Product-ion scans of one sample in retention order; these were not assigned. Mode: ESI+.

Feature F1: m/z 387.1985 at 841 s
{"ions": [[80.948, 221], [194.006, 56], [197.058, 72], [216.924, 80], [216.969, 52], [257.930, 52], [322.987, 68], [341.194, 76], [344.778, 60], [358.935, 60], [385.224, 82], [385.258, 600], [385.287, 215], [387.198, 999]]}

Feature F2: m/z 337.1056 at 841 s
{"ions": [[80.949, 126], [124.978, 177], [210.957, 101], [216.915, 121], [217.104, 146], [220.006, 81], [226.094, 116], [276.802, 76], [279.153, 111], [296.334, 101], [321.325, 116], [334.985, 81], [335.216, 101], [337.105, 999]]}

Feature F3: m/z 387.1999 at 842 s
{"ions": [[80.949, 137], [115.958, 68], [182.023, 86], [215.061, 57], [216.927, 60], [245.966, 46], [257.078, 40], [259.024, 66], [277.085, 42], [341.193, 139], [342.776, 46], [384.289, 46], [385.263, 337], [387.199, 999]]}

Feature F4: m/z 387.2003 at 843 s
{"ions": [[80.948, 121], [117.958, 87], [121.085, 82], [124.015, 73], [180.920, 70], [184.888, 77], [216.924, 186], [218.920, 162], [268.999, 99], [291.919, 75], [341.188, 143], [385.255, 580], [385.296, 104], [387.201, 999]]}

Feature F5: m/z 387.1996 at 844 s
{"ions": [[80.948, 38], [82.946, 61], [199.148, 34], [208.907, 38], [232.026, 46], [243.072, 55], [259.067, 31], [319.005, 36], [319.220, 36], [339.331, 34], [341.197, 118], [342.192, 40], [385.253, 497], [387.200, 999]]}

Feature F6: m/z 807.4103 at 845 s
{"ions": [[184.072, 99], [207.999, 33], [238.973, 33], [337.271, 39], [628.605, 39], [639.496, 999], [640.496, 463], [641.339, 35], [641.513, 76], [686.123, 35], [727.476, 47], [749.525, 37], [783.519, 52], [805.516, 67]]}

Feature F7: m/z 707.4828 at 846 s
{"ions": [[90.978, 117], [155.015, 45], [303.242, 74], [337.280, 68], [639.494, 999], [640.501, 606], [641.496, 158], [686.118, 139], [686.445, 161], [686.802, 62], [704.477, 149], [704.974, 50], [705.162, 51], [705.462, 243]]}

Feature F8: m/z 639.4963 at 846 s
{"ions": [[87.044, 102], [213.052, 57], [264.279, 109], [276.964, 75], [306.834, 59], [320.250, 61], [394.951, 68], [455.001, 68], [468.972, 61], [505.458, 86], [510.931, 59], [604.409, 68], [636.921, 63], [639.495, 999]]}

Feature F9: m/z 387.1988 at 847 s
{"ions": [[90.959, 70], [131.001, 49], [135.002, 55], [206.131, 55], [216.928, 80], [231.066, 78], [249.108, 43], [250.902, 51], [304.983, 47], [341.200, 82], [341.249, 51], [342.889, 51], [385.252, 323], [387.199, 999]]}

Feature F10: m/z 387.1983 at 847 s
{"ions": [[80.951, 74], [90.980, 47], [140.914, 71], [168.084, 36], [190.909, 56], [216.920, 129], [218.905, 42], [227.045, 38], [325.945, 54], [341.193, 173], [385.181, 38], [385.255, 501], [385.299, 156], [387.201, 999]]}

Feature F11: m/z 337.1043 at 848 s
{"ions": [[80.944, 60], [85.066, 63], [130.016, 63], [134.994, 63], [148.969, 79], [156.007, 58], [170.965, 55], [179.091, 63], [198.066, 103], [205.012, 58], [223.086, 58], [299.028, 63], [335.224, 134], [337.106, 999]]}

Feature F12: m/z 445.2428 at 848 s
{"ions": [[80.943, 40], [90.971, 55], [182.897, 48], [206.088, 42], [223.108, 54], [240.909, 66], [248.990, 42], [348.365, 57], [386.764, 45], [399.217, 66], [443.271, 85], [443.330, 230], [443.382, 43], [445.243, 999]]}

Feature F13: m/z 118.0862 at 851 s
{"ions": [[76.932, 41], [105.015, 85], [118.088, 999]]}

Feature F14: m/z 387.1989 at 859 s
{"ions": [[82.947, 44], [90.975, 42], [115.073, 42], [122.981, 42], [147.120, 40], [176.981, 48], [216.920, 44], [218.915, 44], [220.992, 42], [341.199, 75], [362.865, 54], [385.254, 475], [385.291, 252], [387.201, 999]]}

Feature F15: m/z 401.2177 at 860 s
{"ions": [[90.976, 178], [162.999, 121], [184.889, 129], [191.142, 170], [232.969, 125], [280.070, 155], [352.681, 999], [353.164, 163], [353.678, 734], [354.180, 148], [390.213, 284], [399.209, 136], [399.240, 325], [399.311, 288]]}

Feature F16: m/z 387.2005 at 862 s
{"ions": [[80.949, 51], [82.947, 104], [90.975, 41], [161.011, 51], [216.925, 195], [218.923, 50], [238.151, 41], [271.112, 45], [284.151, 58], [352.681, 38], [385.189, 41], [385.256, 289], [385.302, 38], [387.201, 999]]}

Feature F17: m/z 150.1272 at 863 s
{"ions": [[80.947, 117], [82.942, 64], [150.126, 999]]}

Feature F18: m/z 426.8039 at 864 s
{"ions": [[82.941, 204], [90.977, 999], [137.058, 250], [140.065, 287], [158.957, 509], [190.897, 240], [257.919, 305], [258.892, 537], [260.945, 278], [356.948, 222], [362.924, 259], [409.315, 213], [425.222, 278], [425.288, 389]]}

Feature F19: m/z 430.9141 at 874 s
{"ions": [[90.979, 124], [130.021, 70], [158.966, 76], [226.920, 76], [226.952, 999], [228.958, 81], [307.902, 64], [329.012, 72], [362.934, 130], [368.348, 64], [386.870, 58], [428.209, 97], [428.307, 223], [429.280, 328]]}

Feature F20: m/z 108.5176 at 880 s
{"ions": [[88.003, 484], [97.010, 999], [98.014, 915], [99.996, 284], [105.947, 200], [106.017, 326]]}

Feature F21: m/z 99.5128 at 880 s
{"ions": [[74.943, 25], [79.006, 41], [88.004, 290], [88.062, 38], [88.998, 65], [92.951, 28], [96.008, 35], [96.902, 26], [97.010, 999], [98.006, 122]]}

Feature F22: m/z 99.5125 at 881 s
{"ions": [[74.937, 29], [77.999, 25], [80.001, 17], [86.980, 20], [87.004, 93], [88.004, 135], [89.002, 79], [89.952, 16], [90.946, 31], [91.889, 15], [96.010, 165], [97.011, 999], [97.133, 19], [98.005, 112]]}

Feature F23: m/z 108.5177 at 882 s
{"ions": [[77.994, 31], [86.006, 157], [86.101, 44], [87.004, 741], [94.016, 39], [95.013, 104], [96.009, 999], [97.009, 62], [98.013, 672], [98.952, 32], [99.016, 85], [99.947, 48], [105.015, 66], [106.017, 32]]}

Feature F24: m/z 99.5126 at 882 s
{"ions": [[77.998, 32], [79.000, 76], [87.004, 206], [87.051, 22], [88.005, 269], [90.947, 36], [96.010, 232], [97.010, 999], [97.065, 20], [98.007, 96]]}

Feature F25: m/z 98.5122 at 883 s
{"ions": [[74.936, 56], [78.004, 91], [79.017, 34], [86.007, 43], [87.004, 889], [88.006, 133], [89.951, 47], [95.013, 100], [95.891, 52], [96.010, 999], [97.010, 615]]}

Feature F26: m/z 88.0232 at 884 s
{"ions": [[86.007, 999]]}

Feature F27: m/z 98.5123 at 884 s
{"ions": [[77.997, 34], [79.018, 33], [82.997, 30], [86.002, 28], [87.005, 965], [88.004, 96], [88.024, 66], [88.945, 35], [90.948, 73], [95.009, 88], [95.051, 45], [96.009, 999], [97.012, 72]]}

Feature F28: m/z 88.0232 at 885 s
{"ions": [[77.000, 168], [78.000, 299], [85.993, 141], [86.007, 999]]}

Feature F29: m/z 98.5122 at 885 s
{"ions": [[78.000, 65], [82.994, 15], [86.007, 78], [87.005, 931], [88.006, 13], [88.024, 29], [90.947, 18], [95.012, 26], [95.987, 25], [96.010, 999], [97.011, 105]]}

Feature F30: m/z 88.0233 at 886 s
{"ions": [[77.999, 223], [85.993, 198], [86.008, 999]]}

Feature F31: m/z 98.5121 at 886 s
{"ions": [[77.004, 18], [77.977, 10], [77.998, 10], [82.994, 20], [86.008, 44], [87.004, 767], [87.109, 13], [90.006, 23], [90.945, 25], [95.012, 44], [96.010, 999], [97.010, 60]]}

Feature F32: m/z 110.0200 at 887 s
{"ions": [[77.999, 49], [86.007, 66], [87.004, 999], [88.006, 31], [90.947, 29], [96.010, 890], [97.010, 36], [98.015, 155], [99.014, 421], [99.948, 38], [105.015, 108], [106.017, 29], [108.020, 41], [110.020, 37]]}

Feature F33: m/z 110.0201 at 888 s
{"ions": [[77.999, 85], [86.007, 51], [87.004, 999], [90.948, 30], [95.011, 59], [96.009, 847], [97.009, 26], [98.014, 141], [99.013, 383], [99.949, 29], [105.014, 104], [106.016, 27], [108.018, 60], [110.020, 36]]}

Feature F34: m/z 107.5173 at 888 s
{"ions": [[76.999, 122], [86.006, 769], [86.048, 113], [86.893, 209], [87.004, 282], [93.022, 143], [95.013, 999], [96.010, 226], [97.020, 143], [98.014, 213], [101.123, 191], [104.015, 226]]}

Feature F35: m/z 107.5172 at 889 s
{"ions": [[86.007, 999], [87.003, 289], [88.952, 108], [92.941, 84], [93.021, 128], [95.012, 594], [96.010, 217], [104.003, 80]]}

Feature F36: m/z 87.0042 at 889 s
{"ions": [[84.013, 185], [87.005, 999]]}

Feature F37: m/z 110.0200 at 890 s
{"ions": [[77.999, 62], [86.007, 46], [87.004, 999], [90.946, 33], [95.012, 82], [96.009, 912], [97.010, 68], [98.014, 171], [99.013, 406], [105.015, 76], [106.015, 33], [107.019, 22], [108.020, 34], [110.018, 33]]}

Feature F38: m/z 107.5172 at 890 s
{"ions": [[77.000, 103], [86.007, 869], [86.087, 106], [87.007, 290], [88.005, 94], [88.953, 142], [89.940, 81], [93.021, 190], [95.012, 999], [96.010, 320], [98.013, 145], [99.010, 48], [104.013, 72]]}

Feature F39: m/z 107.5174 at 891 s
{"ions": [[86.006, 306], [87.003, 252], [90.949, 71], [93.020, 198], [94.012, 91], [94.948, 101], [95.013, 999], [95.125, 91], [96.009, 135], [104.015, 104]]}

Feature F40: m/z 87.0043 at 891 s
{"ions": [[77.001, 465], [84.016, 479], [87.004, 999]]}

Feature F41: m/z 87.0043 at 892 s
{"ions": [[85.173, 754], [87.006, 999]]}

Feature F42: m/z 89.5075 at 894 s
{"ions": [[77.985, 16], [78.000, 31], [86.007, 69], [87.004, 999], [87.092, 16]]}

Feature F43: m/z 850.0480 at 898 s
{"ions": [[154.997, 168], [175.987, 129], [245.938, 97], [248.918, 133], [319.934, 226], [383.955, 90], [543.980, 112], [563.958, 148], [655.989, 101], [675.976, 589], [695.990, 110], [808.006, 999], [809.004, 357], [850.050, 831]]}

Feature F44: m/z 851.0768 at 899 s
{"ions": [[172.005, 127], [175.985, 134], [237.967, 153], [359.945, 137], [411.944, 153], [451.942, 143], [452.980, 108], [543.970, 188], [609.533, 118], [655.977, 108], [675.984, 452], [731.961, 118], [808.004, 999], [809.009, 169]]}

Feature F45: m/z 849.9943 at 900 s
{"ions": [[245.942, 246], [402.978, 118], [410.950, 118], [411.937, 168], [471.957, 135], [543.970, 220], [563.969, 161], [655.971, 256], [675.976, 447], [693.976, 148], [695.986, 118], [807.999, 999], [808.938, 122], [809.002, 283]]}

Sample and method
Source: Mus musculus
Acquired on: maXis
Sample: material: small intestine; treatment: Streptococcus with saline
Data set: CalTech murine model autism study
Tags: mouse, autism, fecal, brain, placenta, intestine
